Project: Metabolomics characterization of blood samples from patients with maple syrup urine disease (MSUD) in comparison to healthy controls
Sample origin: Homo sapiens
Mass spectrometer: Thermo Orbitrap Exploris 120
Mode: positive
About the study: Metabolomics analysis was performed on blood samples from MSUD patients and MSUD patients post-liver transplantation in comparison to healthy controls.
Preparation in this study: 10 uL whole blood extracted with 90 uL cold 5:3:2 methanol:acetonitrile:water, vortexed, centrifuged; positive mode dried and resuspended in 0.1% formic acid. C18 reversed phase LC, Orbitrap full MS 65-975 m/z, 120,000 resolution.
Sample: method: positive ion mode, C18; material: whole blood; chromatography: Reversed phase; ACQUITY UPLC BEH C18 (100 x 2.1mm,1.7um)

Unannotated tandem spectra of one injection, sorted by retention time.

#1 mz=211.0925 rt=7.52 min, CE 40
68.983 <477>
82.014 <219>
86.993 <735>
87.994 <78>
100.024 <131>
105.003 <367>
110.009 <460>
111.010 <74>
128.019 <999>
129.021 <126>
147.008 <227>
147.050 <554>
165.061 <88>
170.065 <114>

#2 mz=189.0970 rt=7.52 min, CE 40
68.983 <550>
69.983 <58>
86.993 <999>
87.994 <112>
105.003 <722>
105.981 <83>
106.005 <82>
123.014 <40>
123.991 <145>
129.040 <39>
147.009 <80>
147.050 <342>
148.051 <53>
165.061 <46>

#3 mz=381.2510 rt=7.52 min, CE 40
200.924 <48>
222.133 <42>
300.216 <36>
302.232 <95>
304.248 <104>
318.228 <77>
320.243 <329>
321.245 <81>
322.259 <999>
323.261 <247>
340.214 <847>
341.216 <221>
358.235 <892>
359.237 <246>

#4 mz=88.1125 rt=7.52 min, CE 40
55.055 <26>
60.045 <10>
70.065 <37>
72.045 <78>
88.112 <999>

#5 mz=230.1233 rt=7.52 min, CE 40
68.983 <630>
86.993 <999>
105.003 <626>
105.980 <150>
110.009 <289>
123.991 <212>
128.019 <593>
129.041 <126>
147.008 <416>
147.050 <978>
148.053 <136>
170.066 <220>
183.958 <172>
184.953 <153>

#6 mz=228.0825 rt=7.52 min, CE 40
85.973 <187>
103.983 <482>
121.993 <606>
126.999 <180>
140.003 <104>
145.009 <999>
146.010 <118>
163.020 <198>
164.041 <253>
181.960 <143>
182.052 <113>
182.957 <319>
187.055 <152>
205.973 <133>

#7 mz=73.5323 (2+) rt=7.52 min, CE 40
56.050 <49>
62.024 <403>
62.525 <72>
63.023 <47>
71.030 <999>
71.530 <160>
72.028 <114>
80.035 <50>
82.014 <172>
83.015 <30>
100.025 <172>
101.026 <28>
102.022 <20>
118.035 <26>

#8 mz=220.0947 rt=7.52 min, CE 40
58.954 <243>
76.964 <999>
77.965 <109>
94.975 <147>
99.980 <303>
117.990 <540>
118.992 <85>
136.001 <161>
137.021 <456>
155.032 <360>
160.037 <231>
178.048 <165>
179.073 <75>
197.079 <81>

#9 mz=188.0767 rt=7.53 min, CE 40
68.983 <542>
86.993 <999>
105.003 <719>
105.980 <76>
121.994 <60>
122.994 <147>
123.991 <116>
128.019 <90>
129.040 <47>
146.010 <76>
146.031 <71>
147.010 <87>
147.050 <382>
165.064 <43>

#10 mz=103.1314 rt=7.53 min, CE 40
60.081 <59>
60.951 <14>
61.085 <66>
61.952 <44>
62.024 <412>
62.948 <40>
71.030 <999>
72.029 <22>
80.035 <96>
82.014 <400>
83.015 <50>
100.025 <405>
101.026 <50>
103.131 <185>

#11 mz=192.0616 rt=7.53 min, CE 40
55.055 <47>
68.983 <247>
82.014 <244>
86.993 <137>
100.025 <135>
110.009 <409>
111.010 <58>
128.019 <999>
129.021 <126>
146.030 <55>
161.127 <48>
170.066 <55>
170.132 <44>
182.957 <63>

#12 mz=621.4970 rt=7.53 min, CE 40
300.219 <50>
302.232 <137>
304.246 <151>
318.226 <92>
320.242 <437>
321.245 <116>
322.258 <999>
323.260 <215>
340.223 <806>
341.211 <156>
342.219 <50>
358.234 <702>
359.237 <158>
621.494 <107>

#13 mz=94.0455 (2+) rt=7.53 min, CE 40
50.516 <19>
53.019 <25>
62.024 <750>
62.525 <136>
63.023 <98>
71.030 <999>
71.530 <196>
72.028 <147>
73.532 <25>
80.035 <25>
82.014 <142>
82.537 <26>
83.015 <19>
100.024 <80>

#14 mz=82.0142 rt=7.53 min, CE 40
53.019 <18>
55.055 <110>
62.024 <541>
71.030 <999>
78.037 <12>
80.035 <33>
82.014 <175>

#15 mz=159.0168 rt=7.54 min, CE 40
58.954 <556>
76.964 <999>
94.975 <198>
99.029 <66>
99.980 <578>
100.023 <40>
117.040 <148>
117.990 <965>
118.992 <42>
136.001 <311>
137.001 <34>
137.021 <90>
154.011 <40>
155.033 <60>

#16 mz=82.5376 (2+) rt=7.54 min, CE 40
55.055 <130>
62.024 <494>
62.525 <78>
63.023 <53>
71.030 <999>
71.530 <191>
72.028 <133>
73.532 <13>
78.037 <15>
80.035 <43>
82.537 <18>
100.025 <121>
101.025 <17>
118.035 <12>

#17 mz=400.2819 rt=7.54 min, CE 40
198.926 <248>
200.923 <258>
221.941 <123>
223.939 <116>
302.233 <116>
304.248 <130>
320.243 <383>
322.259 <999>
323.260 <310>
335.870 <150>
340.227 <744>
341.215 <270>
358.235 <898>
359.237 <292>

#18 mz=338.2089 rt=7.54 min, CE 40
130.034 <29>
198.925 <59>
221.942 <72>
222.134 <51>
298.203 <30>
300.216 <73>
302.232 <190>
303.236 <48>
316.210 <38>
318.227 <162>
319.230 <42>
320.243 <781>
321.245 <197>
338.208 <999>

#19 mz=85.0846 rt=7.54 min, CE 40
53.770 <652>
57.071 <646>
69.070 <999>

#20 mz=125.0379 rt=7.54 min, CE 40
60.996 <20>
82.015 <26>
84.012 <665>
85.015 <15>
100.024 <34>
101.026 <33>
102.022 <999>
103.026 <17>
118.040 <27>
119.036 <16>
120.033 <155>
125.038 <19>

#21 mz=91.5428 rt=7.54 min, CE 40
65.039 <445>
71.029 <685>
82.014 <999>

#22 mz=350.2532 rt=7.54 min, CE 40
208.954 <69>
210.952 <51>
222.134 <44>
302.232 <69>
304.247 <75>
318.227 <60>
320.243 <228>
321.245 <63>
322.258 <781>
323.260 <191>
332.240 <40>
340.269 <333>
341.271 <80>
350.252 <999>

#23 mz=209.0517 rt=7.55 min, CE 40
68.983 <42>
85.973 <124>
103.983 <222>
121.993 <138>
126.999 <170>
128.000 <26>
145.009 <999>
145.032 <36>
146.010 <149>
149.023 <52>
162.993 <42>
163.020 <200>
168.026 <90>
181.108 <28>

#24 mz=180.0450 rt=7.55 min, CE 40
60.951 <279>
68.983 <135>
76.964 <111>
77.965 <190>
78.961 <999>
86.993 <75>
96.972 <177>
99.029 <109>
101.977 <221>
117.040 <317>
119.988 <450>
137.998 <256>
139.019 <272>
157.030 <255>

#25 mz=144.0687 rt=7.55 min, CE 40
60.951 <258>
60.996 <372>
61.952 <548>
62.948 <619>
84.012 <189>
102.022 <228>
102.978 <437>
103.974 <438>
119.037 <231>
119.988 <236>
120.989 <999>
121.985 <971>
138.999 <343>
139.995 <339>

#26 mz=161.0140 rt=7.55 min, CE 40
58.998 <126>
59.955 <151>
60.951 <475>
76.964 <144>
77.965 <310>
78.961 <935>
96.972 <204>
100.981 <143>
101.977 <549>
117.040 <91>
118.992 <256>
119.988 <999>
137.998 <330>
139.019 <84>

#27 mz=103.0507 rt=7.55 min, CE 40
53.019 <17>
60.081 <41>
61.084 <42>
61.952 <40>
62.024 <467>
62.948 <42>
71.030 <999>
72.029 <16>
78.037 <13>
80.035 <75>
82.014 <376>
83.015 <41>
100.025 <395>
101.026 <49>

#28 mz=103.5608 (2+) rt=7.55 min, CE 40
60.081 <49>
62.024 <419>
62.525 <69>
62.948 <54>
71.030 <999>
71.530 <197>
72.028 <139>
80.035 <72>
82.014 <318>
82.537 <58>
83.015 <51>
100.024 <419>
101.025 <63>
102.022 <57>

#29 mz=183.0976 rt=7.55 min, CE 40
58.998 <148>
60.951 <230>
82.014 <297>
99.029 <160>
100.024 <320>
100.981 <215>
101.977 <608>
117.040 <278>
117.991 <123>
118.992 <347>
119.988 <999>
137.998 <238>
140.055 <121>
143.003 <140>

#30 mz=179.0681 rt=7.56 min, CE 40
58.954 <223>
60.951 <103>
76.964 <999>
77.965 <184>
78.961 <273>
94.975 <205>
101.977 <134>
115.011 <147>
118.992 <102>
119.988 <280>
137.022 <237>
137.999 <170>
139.019 <85>
155.033 <190>

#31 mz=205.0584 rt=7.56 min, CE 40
62.948 <309>
68.983 <492>
80.959 <632>
82.014 <245>
86.993 <258>
103.975 <374>
121.984 <999>
128.019 <530>
139.996 <342>
145.008 <282>
164.039 <317>
182.958 <267>
199.924 <262>
200.923 <840>

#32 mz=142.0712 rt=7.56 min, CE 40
58.954 <59>
58.998 <234>
59.955 <156>
60.951 <583>
82.014 <133>
99.029 <58>
100.024 <148>
100.981 <152>
101.977 <505>
117.040 <140>
118.991 <281>
119.988 <999>
137.002 <80>
137.998 <262>

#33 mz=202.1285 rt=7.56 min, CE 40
60.951 <266>
76.964 <127>
77.965 <194>
78.961 <559>
100.981 <206>
101.977 <582>
117.040 <113>
117.990 <144>
118.991 <359>
119.988 <999>
137.997 <290>
139.018 <224>
157.028 <150>
162.034 <175>

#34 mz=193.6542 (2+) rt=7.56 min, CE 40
55.055 <137>
114.576 <103>
117.990 <151>
121.583 <123>
129.020 <160>
130.017 <183>
161.632 <184>
170.638 <999>
171.139 <334>
171.638 <157>
179.643 <288>
182.956 <96>
210.952 <278>
211.953 <92>

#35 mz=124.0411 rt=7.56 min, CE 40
82.014 <122>
83.015 <634>
84.011 <599>
99.029 <15>
100.024 <175>
101.025 <963>
102.022 <999>
117.039 <65>
118.037 <23>
119.018 <54>
119.036 <169>
120.032 <156>
124.040 <45>

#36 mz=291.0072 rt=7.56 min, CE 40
68.983 <413>
82.014 <113>
86.993 <398>
105.003 <170>
110.009 <201>
128.019 <345>
147.051 <121>
225.944 <999>
226.945 <196>
243.955 <229>
248.961 <509>
249.962 <115>
267.992 <537>
268.995 <105>

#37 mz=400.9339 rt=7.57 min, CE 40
198.926 <329>
200.923 <412>
221.941 <185>
223.939 <221>
320.242 <332>
322.258 <999>
323.260 <359>
335.871 <237>
340.227 <649>
341.216 <305>
342.217 <280>
358.234 <729>
359.237 <331>
360.233 <266>

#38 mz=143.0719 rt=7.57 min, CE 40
59.999 <32>
60.951 <596>
60.996 <36>
61.952 <54>
101.026 <31>
101.977 <478>
102.021 <28>
102.978 <56>
118.041 <24>
119.037 <28>
119.988 <999>
120.989 <114>
137.998 <286>
138.999 <38>

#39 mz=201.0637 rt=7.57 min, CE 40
58.954 <273>
76.964 <584>
77.965 <59>
94.975 <96>
99.980 <564>
100.981 <62>
117.990 <999>
118.992 <122>
136.001 <242>
137.021 <210>
141.006 <94>
155.032 <148>
160.037 <148>
178.048 <93>

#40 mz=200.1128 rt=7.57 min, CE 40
58.954 <263>
76.964 <598>
94.975 <87>
99.980 <627>
117.040 <71>
117.990 <999>
136.001 <274>
137.021 <235>
141.006 <102>
154.042 <54>
155.032 <146>
159.017 <44>
160.037 <167>
178.048 <96>

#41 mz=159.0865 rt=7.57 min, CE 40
58.954 <549>
76.964 <999>
94.975 <189>
99.029 <71>
99.980 <632>
100.023 <42>
117.040 <137>
117.990 <988>
118.992 <44>
136.001 <301>
137.001 <39>
137.021 <98>
154.011 <35>
155.033 <54>

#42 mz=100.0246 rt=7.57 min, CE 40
58.954 <999>
59.955 <103>
76.964 <14>
82.014 <17>
100.024 <19>

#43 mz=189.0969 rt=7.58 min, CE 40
68.983 <518>
69.983 <58>
86.993 <999>
87.994 <112>
105.003 <676>
105.980 <51>
106.004 <82>
123.013 <40>
123.991 <80>
129.040 <46>
147.010 <46>
147.050 <315>
148.051 <48>
165.061 <44>

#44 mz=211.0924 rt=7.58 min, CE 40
68.983 <547>
82.014 <258>
86.993 <746>
87.994 <97>
100.025 <135>
105.003 <404>
110.009 <470>
117.990 <77>
128.019 <999>
129.020 <149>
147.009 <119>
147.050 <575>
165.061 <81>
170.066 <127>

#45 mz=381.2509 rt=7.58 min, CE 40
200.923 <56>
222.134 <42>
300.216 <37>
302.231 <103>
304.247 <112>
318.227 <71>
320.243 <277>
321.245 <73>
322.258 <999>
323.261 <257>
340.215 <968>
341.217 <245>
358.234 <867>
359.237 <230>

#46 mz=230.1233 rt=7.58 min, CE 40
68.983 <573>
82.014 <141>
86.993 <999>
87.994 <118>
105.003 <569>
110.009 <229>
128.019 <541>
147.010 <189>
147.050 <913>
148.051 <139>
165.060 <137>
170.066 <194>
183.958 <193>
184.954 <154>

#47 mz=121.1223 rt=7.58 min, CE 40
60.951 <548>
79.055 <887>
81.071 <297>
82.014 <315>
93.071 <999>
105.069 <274>
107.074 <365>

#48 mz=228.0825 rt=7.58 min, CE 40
85.973 <190>
103.983 <477>
121.993 <624>
126.999 <187>
145.009 <999>
146.010 <111>
163.020 <200>
164.042 <262>
164.947 <157>
181.960 <306>
182.957 <693>
187.055 <142>
204.975 <143>
205.973 <286>

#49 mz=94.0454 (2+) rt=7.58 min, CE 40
53.019 <28>
62.024 <746>
62.525 <137>
63.023 <104>
71.030 <999>
71.530 <191>
72.028 <144>
73.532 <22>
80.035 <21>
82.014 <159>
82.537 <27>
83.015 <25>
84.012 <16>
100.024 <78>

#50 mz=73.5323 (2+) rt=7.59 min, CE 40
62.024 <437>
62.525 <72>
63.023 <50>
71.029 <999>
71.530 <170>
72.028 <128>
80.035 <46>
82.014 <233>
82.538 <23>
83.015 <33>
84.012 <27>
100.024 <178>
101.026 <27>
118.036 <17>

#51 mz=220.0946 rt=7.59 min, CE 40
58.954 <234>
76.964 <999>
77.965 <103>
94.975 <146>
99.980 <306>
117.990 <541>
118.991 <84>
136.001 <159>
137.021 <480>
155.032 <373>
160.037 <236>
178.048 <156>
179.072 <75>
197.079 <78>

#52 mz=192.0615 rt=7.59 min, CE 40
68.983 <361>
69.983 <59>
70.980 <59>
82.014 <275>
86.993 <181>
100.025 <156>
110.009 <481>
111.010 <66>
128.019 <999>
129.020 <124>
146.030 <64>
170.066 <69>
181.960 <81>
182.957 <169>

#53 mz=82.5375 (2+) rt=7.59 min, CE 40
50.517 <15>
53.019 <12>
55.055 <46>
62.024 <513>
62.525 <79>
63.023 <65>
71.030 <999>
71.530 <186>
72.028 <132>
73.532 <15>
80.035 <34>
82.537 <16>
100.024 <117>
101.025 <13>

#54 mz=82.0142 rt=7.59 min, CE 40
53.019 <19>
55.055 <34>
62.024 <619>
71.030 <999>
80.035 <28>
82.014 <209>

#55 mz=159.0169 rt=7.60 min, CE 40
58.954 <563>
58.998 <70>
76.964 <999>
82.014 <47>
94.975 <192>
99.029 <171>
99.980 <564>
117.040 <363>
117.990 <956>
118.041 <57>
135.050 <55>
136.001 <254>
137.021 <87>
155.033 <59>

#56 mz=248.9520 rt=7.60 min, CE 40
68.983 <235>
82.014 <120>
86.993 <146>
110.009 <206>
128.019 <299>
130.017 <163>
182.957 <129>
184.910 <115>
202.920 <860>
203.921 <107>
220.931 <119>
224.939 <110>
225.936 <999>
226.937 <146>

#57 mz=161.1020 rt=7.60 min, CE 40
58.998 <344>
59.955 <157>
60.951 <551>
76.964 <148>
77.965 <324>
78.961 <999>
96.972 <206>
100.981 <137>
101.977 <546>
117.040 <260>
118.992 <240>
119.988 <967>
128.019 <136>
137.998 <277>

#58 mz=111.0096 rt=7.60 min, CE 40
68.983 <183>
69.983 <999>
70.980 <925>
82.014 <120>
83.015 <509>
84.012 <444>
86.993 <150>
87.994 <813>
88.990 <794>
100.024 <109>
101.026 <496>
102.022 <464>
106.004 <423>
107.001 <390>

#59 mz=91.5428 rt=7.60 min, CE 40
58.998 <56>
62.024 <105>
63.023 <60>
65.039 <118>
66.022 <69>
70.998 <143>
71.030 <466>
72.029 <90>
80.037 <124>
82.014 <999>
83.015 <141>
84.011 <107>

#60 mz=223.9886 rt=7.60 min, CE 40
98.978 <146>
116.988 <152>
126.973 <77>
134.999 <94>
144.983 <129>
154.967 <57>
162.993 <139>
172.978 <198>
190.988 <379>
191.989 <88>
200.972 <452>
201.973 <113>
218.983 <999>
219.984 <244>

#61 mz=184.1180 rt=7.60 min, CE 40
60.951 <239>
83.015 <148>
99.029 <311>
101.026 <194>
101.977 <570>
102.022 <136>
117.040 <579>
118.041 <152>
119.037 <127>
119.988 <999>
137.998 <233>
157.071 <197>
163.995 <132>
164.991 <128>

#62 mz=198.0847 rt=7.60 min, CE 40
65.012 <213>
73.985 <441>
91.996 <190>
97.001 <437>
99.029 <117>
115.011 <999>
116.013 <119>
117.040 <264>
132.998 <125>
133.022 <134>
134.042 <287>
135.005 <131>
157.060 <155>
192.986 <215>

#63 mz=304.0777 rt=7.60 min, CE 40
172.978 <82>
173.979 <156>
174.975 <125>
190.988 <104>
191.989 <179>
192.986 <148>
200.972 <230>
201.974 <470>
202.971 <359>
218.983 <479>
219.984 <999>
220.981 <804>
262.031 <326>
263.028 <247>

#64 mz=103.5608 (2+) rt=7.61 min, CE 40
62.024 <458>
62.525 <89>
63.023 <53>
71.030 <999>
71.530 <198>
72.028 <127>
80.035 <65>
82.014 <400>
82.537 <56>
83.015 <61>
84.011 <47>
100.025 <422>
101.025 <69>
102.022 <58>

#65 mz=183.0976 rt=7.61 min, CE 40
58.998 <528>
82.014 <971>
98.978 <368>
99.029 <536>
100.024 <999>
101.977 <362>
116.988 <505>
117.040 <907>
119.056 <383>
119.988 <615>
134.999 <494>
140.055 <389>
162.993 <583>
172.978 <362>

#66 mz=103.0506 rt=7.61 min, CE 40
53.019 <20>
60.081 <14>
61.085 <14>
62.024 <531>
71.030 <999>
72.028 <12>
78.037 <11>
80.035 <60>
82.014 <464>
83.015 <55>
84.012 <12>
100.024 <427>
101.026 <51>

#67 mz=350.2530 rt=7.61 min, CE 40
190.991 <51>
248.935 <88>
266.949 <54>
284.911 <106>
302.232 <71>
304.247 <85>
318.226 <55>
320.242 <230>
321.245 <58>
322.258 <794>
323.261 <206>
340.269 <337>
341.272 <82>
350.252 <999>

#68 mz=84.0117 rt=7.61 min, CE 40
63.023 <411>
71.029 <16>
72.028 <999>
79.036 <13>
81.033 <34>
84.012 <140>

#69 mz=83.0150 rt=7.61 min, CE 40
53.019 <23>
55.055 <21>
62.024 <667>
63.023 <87>
71.030 <999>
72.028 <162>
78.037 <11>
80.035 <34>
83.015 <38>

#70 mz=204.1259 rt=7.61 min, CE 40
60.996 <740>
78.962 <482>
79.962 <484>
80.959 <436>
101.026 <516>
101.977 <437>
102.979 <493>
119.037 <869>
119.987 <736>
120.988 <999>
121.053 <679>
121.985 <813>
159.070 <435>
193.988 <649>

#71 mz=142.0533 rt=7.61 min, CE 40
58.998 <999>
59.999 <132>
60.951 <357>
77.009 <178>
82.014 <587>
99.029 <258>
100.024 <577>
101.026 <165>
101.977 <347>
117.040 <585>
118.992 <179>
119.037 <159>
119.988 <613>
137.998 <153>

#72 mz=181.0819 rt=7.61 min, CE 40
58.954 <233>
78.961 <137>
99.029 <240>
99.980 <599>
116.988 <60>
117.040 <541>
117.990 <999>
118.041 <53>
134.999 <94>
135.050 <94>
136.001 <266>
141.006 <120>
157.071 <46>
159.017 <64>

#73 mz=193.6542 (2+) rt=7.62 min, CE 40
68.983 <129>
111.010 <144>
112.006 <158>
129.021 <294>
130.017 <325>
161.633 <193>
170.065 <147>
170.638 <999>
171.139 <373>
171.638 <161>
179.643 <289>
182.957 <197>
210.952 <619>
211.953 <178>

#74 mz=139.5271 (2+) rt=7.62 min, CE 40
58.954 <70>
82.014 <61>
98.999 <30>
99.029 <378>
99.980 <71>
100.024 <80>
116.013 <43>
116.974 <22>
117.009 <62>
117.040 <999>
117.991 <137>
128.019 <42>
135.050 <205>
136.001 <37>

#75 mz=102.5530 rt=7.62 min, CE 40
53.019 <18>
58.066 <17>
60.045 <18>
60.081 <474>
60.951 <75>
61.085 <20>
62.024 <534>
71.030 <999>
74.097 <27>
80.035 <81>
82.014 <443>
83.015 <14>
100.024 <408>
101.026 <13>

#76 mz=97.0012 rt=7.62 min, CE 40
55.055 <419>
56.942 <353>
65.011 <743>
71.030 <741>
82.014 <999>
97.001 <859>

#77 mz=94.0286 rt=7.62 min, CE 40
53.019 <44>
62.024 <881>
63.023 <114>
71.030 <999>
72.028 <148>
78.038 <11>
80.035 <15>
82.014 <237>
83.015 <36>
84.012 <29>

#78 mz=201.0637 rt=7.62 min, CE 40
76.964 <465>
98.978 <416>
99.029 <235>
99.980 <534>
116.988 <436>
117.040 <340>
117.990 <887>
134.999 <280>
136.000 <245>
144.983 <378>
162.993 <400>
172.978 <477>
190.988 <999>
191.989 <271>

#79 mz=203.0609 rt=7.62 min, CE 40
58.998 <240>
60.951 <251>
78.962 <544>
100.975 <329>
101.977 <577>
117.040 <385>
118.986 <380>
119.988 <999>
136.996 <267>
137.998 <288>
146.981 <314>
164.991 <380>
174.976 <406>
192.986 <978>

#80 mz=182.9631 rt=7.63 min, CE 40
58.998 <488>
82.014 <999>
98.978 <523>
99.029 <541>
100.024 <971>
116.988 <703>
117.040 <941>
117.990 <319>
119.055 <382>
134.999 <715>
140.055 <380>
144.983 <543>
162.993 <831>
172.978 <534>

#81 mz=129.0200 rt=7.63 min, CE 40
68.983 <995>
69.983 <172>
70.980 <53>
83.015 <46>
86.993 <999>
87.994 <167>
88.112 <354>
101.026 <55>
102.022 <55>
105.003 <600>
106.005 <98>
112.100 <63>
119.036 <59>
129.021 <45>

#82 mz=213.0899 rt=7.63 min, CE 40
68.983 <171>
70.980 <108>
86.993 <92>
88.990 <126>
107.001 <84>
112.006 <95>
130.017 <184>
149.048 <116>
162.949 <88>
172.978 <85>
180.960 <257>
190.945 <144>
190.988 <269>
208.954 <999>

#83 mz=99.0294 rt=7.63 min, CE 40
57.935 <13>
58.954 <999>
58.999 <24>
76.964 <18>
80.082 <15>
81.018 <17>
82.014 <185>
88.004 <20>
99.029 <208>

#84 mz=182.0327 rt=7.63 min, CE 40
58.998 <472>
82.014 <978>
98.978 <571>
99.029 <431>
99.980 <583>
100.024 <999>
116.988 <739>
117.040 <814>
117.990 <937>
119.055 <407>
134.999 <766>
144.983 <586>
162.993 <937>
172.978 <585>

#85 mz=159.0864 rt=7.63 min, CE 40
58.954 <370>
58.998 <220>
76.964 <659>
82.014 <146>
94.975 <136>
99.029 <430>
99.980 <362>
100.024 <147>
117.040 <999>
117.990 <653>
118.041 <156>
119.055 <97>
135.050 <155>
136.001 <191>

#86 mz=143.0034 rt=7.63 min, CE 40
58.998 <169>
59.999 <394>
60.951 <675>
60.996 <467>
83.015 <210>
84.012 <238>
101.026 <393>
101.977 <483>
102.022 <299>
118.041 <293>
119.037 <313>
119.988 <999>
120.989 <123>
137.998 <296>

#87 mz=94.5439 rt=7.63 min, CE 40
53.019 <42>
62.024 <885>
63.023 <166>
71.030 <999>
72.028 <192>
78.037 <10>
80.035 <18>
82.014 <224>
83.015 <33>
84.012 <34>

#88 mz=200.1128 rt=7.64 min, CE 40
76.964 <325>
98.978 <382>
99.029 <183>
99.980 <340>
116.989 <434>
117.040 <387>
117.990 <578>
126.972 <191>
134.999 <341>
144.983 <344>
154.041 <223>
162.993 <384>
172.978 <467>
190.988 <999>

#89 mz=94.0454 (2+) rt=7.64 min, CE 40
53.019 <23>
62.024 <725>
62.525 <134>
63.023 <91>
71.030 <999>
71.530 <186>
72.028 <149>
73.532 <19>
80.035 <21>
82.014 <141>
82.537 <19>
83.015 <25>
84.011 <18>
100.025 <77>

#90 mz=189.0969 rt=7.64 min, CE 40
68.983 <517>
69.983 <58>
86.993 <999>
87.994 <115>
105.003 <669>
106.004 <79>
110.008 <12>
123.014 <35>
128.019 <14>
129.020 <13>
129.040 <52>
147.050 <333>
148.051 <55>
165.061 <35>

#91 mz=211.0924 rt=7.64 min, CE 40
68.983 <519>
82.014 <255>
86.993 <752>
87.994 <81>
100.024 <119>
105.003 <411>
110.009 <514>
128.019 <999>
129.020 <135>
129.040 <74>
147.050 <561>
164.991 <99>
165.060 <76>
170.066 <116>
